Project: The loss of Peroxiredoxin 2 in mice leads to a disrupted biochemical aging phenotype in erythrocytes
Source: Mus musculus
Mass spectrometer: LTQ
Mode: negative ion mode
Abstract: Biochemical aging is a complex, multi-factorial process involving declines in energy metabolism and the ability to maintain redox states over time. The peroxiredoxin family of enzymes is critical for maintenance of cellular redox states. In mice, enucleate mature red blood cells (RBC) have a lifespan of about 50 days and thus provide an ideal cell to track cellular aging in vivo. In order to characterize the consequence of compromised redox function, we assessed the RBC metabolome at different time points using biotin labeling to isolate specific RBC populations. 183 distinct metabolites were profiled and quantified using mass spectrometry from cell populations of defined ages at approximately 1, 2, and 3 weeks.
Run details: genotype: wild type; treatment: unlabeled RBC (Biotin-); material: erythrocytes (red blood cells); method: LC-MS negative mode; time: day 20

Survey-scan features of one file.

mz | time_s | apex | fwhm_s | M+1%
111.0 | 358 | 6.4e3 | 9 | -
796.5 | 358 | 6.0e3 | 7 | -
337.4 | 358 | 5.9e3 | 6 | -
655.3 | 358 | 4.9e3 | 5 | -
688.5 | 358 | 4.7e3 | 17 | -
625.3 | 358 | 3.3e3 | 4 | -
882.1 | 358 | 3.2e3 | 4 | -
416.2 | 358 | 2.7e3 | 3 | -
781.1 | 358 | 2.6e3 | 3 | -
905.8 | 358 | 2.2e3 | 3 | -
580.7 | 358 | 2.0e3 | 4 | -
873.0 | 358 | 1.2e4 | 5 | -
373.2 | 358 | 1.1e4 | 25 | -
822.2 | 358 | 1.0e4 | 18 | -
174.1 | 358 | 7.6e3 | 17 | -
707.1 | 358 | 6.7e3 | 8 | -
779.4 | 358 | 4.8e3 | 6 | -
863.5 | 358 | 4.3e3 | 5 | -
429.4 | 358 | 4.3e3 | 2 | -
353.6 | 358 | 4.1e3 | 5 | -
627.0 | 358 | 2.4e3 | 3 | -
511.4 | 358 | 2.2e3 | 7 | -
187.2 | 359 | 1.1e4 | 41 | -
595.5 | 359 | 1.1e4 | 3 | -
505.9 | 359 | 8.2e3 | 3 | -
475.6 | 359 | 7.9e3 | 3 | -
221.2 | 359 | 6.3e3 | 4 | -
653.8 | 359 | 5.5e3 | 11 | -
520.6 | 359 | 3.7e3 | 8 | -
563.3 | 359 | 3.5e3 | 4 | -
304.3 | 359 | 3.0e3 | 3 | -
744.6 | 359 | 2.9e3 | 13 | -
349.3 | 359 | 2.5e3 | 5 | -
140.2 | 359 | 2.2e3 | 5 | -
119.1 | 359 | 1.1e4 | 34 | -
582.2 | 359 | 1.0e4 | 2 | -
719.6 | 359 | 9.9e3 | 20 | -
374.6 | 359 | 7.0e3 | 2 | -
212.2 | 359 | 6.6e3 | 6 | -
778.3 | 359 | 5.8e3 | 5 | -
676.8 | 359 | 5.5e3 | 5 | -
478.1 | 359 | 4.9e3 | 6 | -
370.6 | 359 | 4.3e3 | 4 | -
508.2 | 359 | 4.2e3 | 3 | -
606.7 | 359 | 3.5e3 | 14 | -
240.2 | 359 | 3.4e3 | 6 | -
749.5 | 359 | 2.8e3 | 3 | -
904.1 | 359 | 2.8e3 | 5 | -
507.0 | 360 | 7.7e3 | 3 | -
464.6 | 360 | 7.1e3 | 14 | -
380.5 | 360 | 3.8e3 | 6 | -
828.4 | 360 | 3.8e3 | 11 | -
264.4 | 360 | 3.4e3 | 6 | -
670.6 | 360 | 3.1e3 | 4 | -
435.5 | 360 | 3.0e3 | 4 | -
522.4 | 360 | 2.5e3 | 3 | -
944.6 | 360 | 1.9e3 | 4 | -
708.5 | 360 | 5.5e3 | 4 | -
795.7 | 360 | 4.9e3 | 6 | -
460.6 | 360 | 4.8e3 | 9 | -
854.5 | 360 | 4.0e3 | 6 | -
273.2 | 360 | 3.1e3 | 9 | -
400.2 | 360 | 7.5e3 | 3 | -
540.1 | 360 | 4.6e3 | 3 | -
415.9 | 360 | 2.5e3 | 2 | -
328.9 | 361 | 1.0e4 | 7 | -
398.4 | 361 | 9.1e3 | 4 | -
485.7 | 361 | 8.4e3 | 2 | 48
400.9 | 361 | 8.1e3 | 4 | 41
148.2 | 361 | 6.6e3 | 33 | -
620.6 | 361 | 5.8e3 | 7 | -
709.3 | 361 | 5.1e3 | 5 | -
296.4 | 361 | 4.4e3 | 3 | -
371.4 | 361 | 3.9e3 | 8 | -
360.4 | 361 | 3.4e3 | 4 | -
218.2 | 361 | 3.4e3 | 20 | -
224.3 | 361 | 3.3e3 | 15 | -
463.3 | 361 | 3.3e3 | 5 | -
618.7 | 361 | 2.8e3 | 2 | -
432.4 | 361 | 2.6e3 | 4 | -
289.3 | 361 | 2.6e3 | 3 | -
705.8 | 361 | 2.4e3 | 6 | -
900.8 | 361 | 1.8e3 | 3 | -
678.5 | 361 | 1.1e4 | 7 | -
776.7 | 361 | 8.9e3 | 5 | -
721.2 | 361 | 7.4e3 | 5 | -
872.4 | 361 | 5.4e3 | 3 | -
383.5 | 361 | 3.2e3 | 10 | -
486.4 | 361 | 3.1e3 | 5 | -
610.1 | 361 | 2.8e3 | 3 | -
592.6 | 361 | 2.5e3 | 4 | -
430.5 | 361 | 2.0e3 | 6 | -
876.6 | 362 | 1.3e4 | 6 | -
720.7 | 362 | 8.3e3 | 7 | -
231.1 | 362 | 8.3e3 | 2 | -
357.1 | 362 | 6.7e3 | 7 | -
853.8 | 362 | 4.8e3 | 2 | -
907.5 | 362 | 4.8e3 | 8 | 82
441.3 | 362 | 4.2e3 | 4 | -
457.5 | 362 | 3.8e3 | 8 | -
456.6 | 362 | 2.8e3 | 5 | -
236.2 | 362 | 2.8e3 | 5 | -
407.4 | 362 | 1.1e4 | 5 | -
661.8 | 362 | 7.9e3 | 14 | -
689.1 | 362 | 5.9e3 | 6 | -
477.5 | 362 | 5.7e3 | 13 | -
442.5 | 362 | 5.4e3 | 5 | -
913.9 | 362 | 3.3e3 | 6 | -
904.8 | 362 | 3.2e3 | 13 | -
587.6 | 362 | 2.6e3 | 6 | -
355.4 | 362 | 4.7e3 | 3 | -
391.3 | 362 | 4.6e3 | 5 | -
824.4 | 362 | 4.0e3 | 6 | -
669.5 | 362 | 3.7e3 | 5 | -
752.5 | 362 | 3.7e3 | 17 | -
234.2 | 362 | 3.2e3 | 6 | -
388.7 | 362 | 3.1e3 | 6 | -
688.4 | 362 | 2.5e3 | 3 | -
870.2 | 363 | 1.1e4 | 16 | -
374.2 | 363 | 6.8e3 | 3 | -
708.9 | 363 | 6.5e3 | 5 | -
371.0 | 363 | 3.7e3 | 6 | -
608.7 | 363 | 3.7e3 | 7 | -
196.2 | 363 | 3.4e3 | 22 | -
510.2 | 363 | 2.9e3 | 3 | -
837.3 | 363 | 9.5e3 | 10 | -
763.6 | 363 | 5.4e3 | 5 | -
421.3 | 363 | 5.0e3 | 7 | -
265.3 | 363 | 4.9e3 | 6 | -
805.5 | 363 | 4.6e3 | 3 | -
556.3 | 363 | 3.5e3 | 3 | -
674.7 | 363 | 3.4e3 | 10 | -
258.3 | 363 | 2.9e3 | 6 | -
497.4 | 363 | 2.3e3 | 4 | -
266.5 | 363 | 2.2e3 | 3 | -
548.7 | 363 | 2.2e3 | 4 | -
306.2 | 363 | 1.8e3 | 3 | -
872.1 | 364 | 7.4e3 | 3 | -
694.5 | 364 | 7.0e3 | 5 | -
821.5 | 364 | 6.8e3 | 5 | -
452.3 | 364 | 6.4e3 | 5 | 43
262.3 | 364 | 5.4e3 | 10 | -
438.5 | 364 | 5.1e3 | 5 | -
663.8 | 364 | 4.8e3 | 5 | -
462.5 | 364 | 2.9e3 | 7 | -
574.5 | 364 | 1.9e3 | 6 | -
182.2 | 364 | 1.0e4 | 30 | -
373.6 | 364 | 8.3e3 | 8 | -
654.6 | 364 | 7.7e3 | 5 | -
650.7 | 364 | 5.9e3 | 4 | 57
767.5 | 364 | 5.0e3 | 9 | -
520.3 | 364 | 4.8e3 | 3 | -
457.2 | 364 | 4.7e3 | 4 | -
689.7 | 364 | 4.6e3 | 6 | -
412.3 | 364 | 4.0e3 | 4 | -
194.2 | 364 | 3.9e3 | 12 | -
340.6 | 364 | 3.6e3 | 2 | -
580.5 | 364 | 3.4e3 | 3 | -
905.5 | 364 | 2.8e3 | 3 | -
263.2 | 364 | 2.5e3 | 5 | -
770.5 | 364 | 2.0e3 | 3 | -
678.8 | 365 | 1.0e4 | 6 | -
692.9 | 365 | 8.0e3 | 5 | -
777.4 | 365 | 6.2e3 | 5 | -
393.4 | 365 | 5.7e3 | 9 | -
429.0 | 365 | 4.9e3 | 4 | -
156.2 | 365 | 4.4e3 | 11 | -
498.4 | 365 | 4.1e3 | 3 | -
883.3 | 365 | 4.1e3 | 4 | -
804.3 | 365 | 4.1e3 | 6 | -
377.4 | 365 | 3.2e3 | 2 | -
532.7 | 365 | 2.7e3 | 4 | -
287.4 | 365 | 2.7e3 | 20 | -
670.6 | 365 | 2.4e3 | 3 | -
307.4 | 365 | 2.3e3 | 2 | -
806.2 | 365 | 8.2e3 | 3 | -
178.3 | 365 | 7.3e3 | 16 | -
856.3 | 365 | 6.2e3 | 6 | -
505.2 | 365 | 5.1e3 | 2 | -
597.8 | 365 | 4.9e3 | 4 | -
582.9 | 365 | 4.7e3 | 4 | -
639.9 | 365 | 4.6e3 | 2 | -
426.4 | 365 | 4.1e3 | 3 | -
428.4 | 365 | 3.8e3 | 4 | -
702.8 | 365 | 3.7e3 | 6 | -
676.4 | 365 | 3.3e3 | 6 | -
617.4 | 365 | 2.2e3 | 3 | -
479.5 | 365 | 8.3e3 | 5 | -
788.7 | 365 | 8.1e3 | 4 | -
731.6 | 365 | 7.7e3 | 5 | -
264.3 | 365 | 7.7e3 | 11 | -
162.2 | 365 | 7.4e3 | 22 | -
395.6 | 365 | 6.3e3 | 6 | -
415.4 | 365 | 6.0e3 | 12 | -
353.8 | 365 | 6.0e3 | 6 | -
723.1 | 365 | 5.5e3 | 6 | -
310.4 | 365 | 5.2e3 | 2 | -
890.2 | 365 | 4.8e3 | 5 | -
431.4 | 365 | 4.4e3 | 10 | -
375.1 | 365 | 4.0e3 | 5 | -
882.2 | 365 | 3.3e3 | 5 | -
899.0 | 365 | 2.1e3 | 5 | -
803.5 | 366 | 7.3e3 | 9 | -
507.6 | 366 | 6.9e3 | 3 | -
748.5 | 366 | 6.4e3 | 11 | -
716.9 | 366 | 5.5e3 | 5 | -
901.4 | 366 | 5.1e3 | 8 | -
654.0 | 366 | 4.0e3 | 3 | -
930.0 | 366 | 3.2e3 | 14 | -
928.1 | 366 | 2.2e3 | 6 | -
128.2 | 366 | 4.5e3 | 24 | -
413.6 | 366 | 3.1e3 | 3 | -
862.2 | 367 | 6.7e3 | 7 | -
646.0 | 367 | 6.5e3 | 2 | -
389.2 | 367 | 4.3e3 | 17 | -
400.4 | 367 | 4.1e3 | 4 | -
706.8 | 367 | 4.1e3 | 4 | -
595.3 | 367 | 3.5e3 | 7 | -
651.9 | 367 | 3.3e3 | 2 | -
914.8 | 367 | 2.9e3 | 4 | -
366.3 | 367 | 2.3e3 | 2 | -
102.2 | 367 | 9.8e3 | 41 | -
407.0 | 367 | 8.6e3 | 3 | -
667.8 | 367 | 6.2e3 | 8 | -
521.7 | 367 | 5.2e3 | 2 | -
458.8 | 367 | 3.5e3 | 7 | -
488.4 | 367 | 2.6e3 | 4 | -
553.5 | 367 | 1.5e3 | 5 | -
381.5 | 368 | 9.0e3 | 9 | -
635.7 | 368 | 7.2e3 | 12 | -
709.3 | 368 | 5.3e3 | 3 | -
583.6 | 368 | 4.7e3 | 7 | -
314.8 | 368 | 4.7e3 | 6 | -
463.4 | 368 | 3.6e3 | 3 | -
610.5 | 368 | 3.2e3 | 6 | -
323.3 | 368 | 3.2e3 | 3 | -
330.7 | 368 | 1.3e4 | 3 | -
398.6 | 368 | 1.0e4 | 2 | -
180.1 | 368 | 7.4e3 | 27 | -
750.6 | 368 | 6.7e3 | 10 | 70
677.4 | 368 | 4.7e3 | 10 | -
667.4 | 368 | 4.4e3 | 6 | -
714.5 | 368 | 4.0e3 | 5 | -
340.3 | 368 | 3.6e3 | 3 | -
274.9 | 368 | 3.6e3 | 7 | -
633.8 | 368 | 3.5e3 | 9 | -
247.2 | 368 | 3.4e3 | 11 | -
797.8 | 368 | 3.2e3 | 3 | -
408.7 | 368 | 3.0e3 | 2 | -
492.8 | 368 | 3.0e3 | 3 | -
829.5 | 368 | 2.9e3 | 7 | -
435.5 | 368 | 2.4e3 | 3 | -
494.6 | 368 | 2.3e3 | 4 | -
471.5 | 368 | 2.0e3 | 6 | -
468.3 | 368 | 1.9e3 | 3 | -
860.0 | 368 | 9.0e3 | 8 | -
804.7 | 368 | 8.5e3 | 11 | 58
181.1 | 368 | 8.4e3 | 40 | -
659.7 | 368 | 8.0e3 | 11 | -
779.7 | 368 | 4.7e3 | 2 | -
879.8 | 368 | 4.6e3 | 5 | -
669.0 | 368 | 4.3e3 | 9 | -
226.1 | 368 | 4.2e3 | 4 | -
508.6 | 368 | 4.1e3 | 4 | -
849.6 | 368 | 3.7e3 | 8 | -
268.3 | 368 | 3.5e3 | 12 | -
733.6 | 368 | 2.6e3 | 4 | -
864.6 | 368 | 2.4e3 | 2 | -
891.2 | 368 | 2.2e3 | 8 | -
675.6 | 368 | 2.2e3 | 3 | -
795.2 | 368 | 2.0e3 | 4 | -
703.8 | 368 | 2.0e3 | 4 | -
878.6 | 368 | 2.0e3 | 3 | -
618.7 | 368 | 1.9e3 | 3 | -
619.8 | 368 | 1.8e3 | 2 | -
167.2 | 369 | 8.7e3 | 58 | -
844.1 | 369 | 7.8e3 | 5 | -
808.5 | 369 | 7.0e3 | 3 | -
690.5 | 369 | 6.7e3 | 7 | -
709.8 | 369 | 4.9e3 | 6 | -
355.2 | 369 | 4.4e3 | 3 | -
623.7 | 369 | 3.4e3 | 13 | -
715.7 | 369 | 3.1e3 | 5 | -
768.6 | 369 | 2.9e3 | 13 | -
307.3 | 369 | 2.6e3 | 9 | -
495.2 | 369 | 2.4e3 | 4 | -
679.3 | 369 | 9.5e3 | 3 | -
889.2 | 369 | 8.0e3 | 9 | -
847.1 | 369 | 6.0e3 | 5 | -
360.6 | 369 | 5.7e3 | 3 | -
723.5 | 369 | 5.1e3 | 3 | -
537.1 | 369 | 4.9e3 | 4 | -
154.3 | 369 | 4.8e3 | 11 | -
308.3 | 369 | 4.3e3 | 4 | -
342.5 | 369 | 4.0e3 | 4 | -
400.1 | 369 | 3.5e3 | 3 | -
735.2 | 369 | 3.3e3 | 6 | -
292.4 | 369 | 3.1e3 | 5 | -
379.4 | 369 | 2.8e3 | 9 | -
238.3 | 369 | 2.5e3 | 8 | -
814.5 | 369 | 2.4e3 | 3 | -
914.3 | 369 | 2.1e3 | 3 | -
496.3 | 369 | 2.1e3 | 9 | -
852.4 | 369 | 1.3e3 | 4 | -
901.7 | 370 | 1.2e4 | 5 | -
298.4 | 370 | 8.7e3 | 3 | -
276.4 | 370 | 5.5e3 | 8 | -
611.0 | 370 | 5.3e3 | 3 | -
881.1 | 370 | 4.9e3 | 5 | -
357.2 | 370 | 4.7e3 | 5 | -
202.3 | 370 | 4.1e3 | 14 | -
687.4 | 370 | 3.8e3 | 6 | -
787.5 | 370 | 3.1e3 | 3 | -
237.2 | 370 | 3.0e3 | 17 | -
592.7 | 370 | 2.6e3 | 10 | -
642.7 | 370 | 2.1e3 | 3 | -
352.7 | 370 | 9.8e3 | 5 | -
763.5 | 370 | 9.3e3 | 9 | -
354.9 | 370 | 8.9e3 | 12 | -
280.4 | 370 | 7.5e3 | 8 | -
505.8 | 370 | 6.8e3 | 4 | -
661.6 | 370 | 6.6e3 | 7 | -
738.5 | 370 | 6.1e3 | 3 | -
690.1 | 370 | 5.2e3 | 9 | -
461.6 | 370 | 4.2e3 | 5 | -
841.9 | 370 | 4.1e3 | 8 | -
655.7 | 370 | 4.0e3 | 6 | -
443.5 | 370 | 3.8e3 | 7 | -
504.6 | 370 | 3.4e3 | 3 | -
707.4 | 370 | 2.8e3 | 7 | -
615.9 | 370 | 2.5e3 | 2 | -
553.9 | 370 | 2.1e3 | 5 | -
672.9 | 370 | 1.9e3 | 6 | -
685.4 | 370 | 1.6e3 | 5 | -
400.8 | 371 | 6.7e3 | 3 | -
392.2 | 371 | 5.3e3 | 3 | -
693.6 | 371 | 5.2e3 | 8 | -
869.5 | 371 | 4.5e3 | 6 | -
422.7 | 371 | 3.6e3 | 3 | -
433.5 | 371 | 3.4e3 | 3 | -
385.6 | 371 | 3.4e3 | 6 | -
850.4 | 371 | 3.4e3 | 5 | -
375.4 | 371 | 3.3e3 | 2 | -
427.4 | 371 | 3.0e3 | 6 | -
628.5 | 371 | 2.9e3 | 2 | -
867.2 | 371 | 2.7e3 | 6 | -
371.1 | 371 | 2.7e3 | 9 | -
845.5 | 371 | 9.2e3 | 7 | -
871.3 | 371 | 8.3e3 | 9 | -
848.3 | 371 | 7.2e3 | 9 | -
668.5 | 371 | 5.6e3 | 12 | -
915.6 | 371 | 4.1e3 | 6 | 64
695.3 | 371 | 3.8e3 | 3 | 72
534.4 | 371 | 3.7e3 | 3 | -
384.3 | 371 | 2.9e3 | 5 | -
786.5 | 371 | 2.3e3 | 3 | -
745.6 | 371 | 1.9e3 | 6 | -
670.4 | 371 | 1.9e3 | 4 | -
802.4 | 371 | 1.2e4 | 8 | -
763.7 | 371 | 8.1e3 | 4 | -
710.4 | 371 | 6.8e3 | 1 | -
620.7 | 371 | 5.7e3 | 6 | -
721.7 | 371 | 5.4e3 | 9 | -
443.0 | 371 | 4.7e3 | 6 | -
621.7 | 371 | 4.5e3 | 5 | -
639.6 | 371 | 4.1e3 | 2 | -
838.7 | 371 | 3.3e3 | 3 | -
366.5 | 371 | 3.1e3 | 5 | -
335.3 | 371 | 2.7e3 | 3 | -
489.5 | 371 | 2.0e3 | 4 | -
523.4 | 371 | 1.6e3 | 7 | -
656.4 | 371 | 1.6e3 | 3 | -
630.8 | 372 | 8.9e3 | 4 | -
866.1 | 372 | 7.4e3 | 7 | -
327.0 | 372 | 7.0e3 | 3 | -
353.2 | 372 | 6.3e3 | 2 | -
338.7 | 372 | 5.3e3 | 4 | -
354.4 | 372 | 4.9e3 | 4 | -
688.9 | 372 | 3.7e3 | 2 | -
520.8 | 372 | 3.5e3 | 5 | -
856.3 | 372 | 3.4e3 | 5 | -
582.7 | 372 | 3.2e3 | 3 | -
461.3 | 372 | 3.1e3 | 5 | -
658.5 | 372 | 2.7e3 | 3 | -
624.7 | 372 | 2.6e3 | 6 | -
706.6 | 372 | 2.6e3 | 6 | -
388.4 | 372 | 2.1e3 | 3 | -
858.2 | 372 | 9.8e3 | 6 | -
372.7 | 372 | 9.0e3 | 7 | -
654.9 | 372 | 7.5e3 | 3 | -
888.8 | 372 | 5.3e3 | 7 | 74
645.7 | 372 | 5.0e3 | 3 | -
456.4 | 372 | 4.8e3 | 6 | -
627.1 | 372 | 4.5e3 | 1 | -
216.4 | 372 | 3.9e3 | 3 | -
842.3 | 372 | 3.3e3 | 4 | -
734.8 | 372 | 3.1e3 | 5 | -
421.5 | 372 | 2.9e3 | 3 | -
733.6 | 372 | 2.6e3 | 6 | -
610.7 | 372 | 2.3e3 | 2 | -
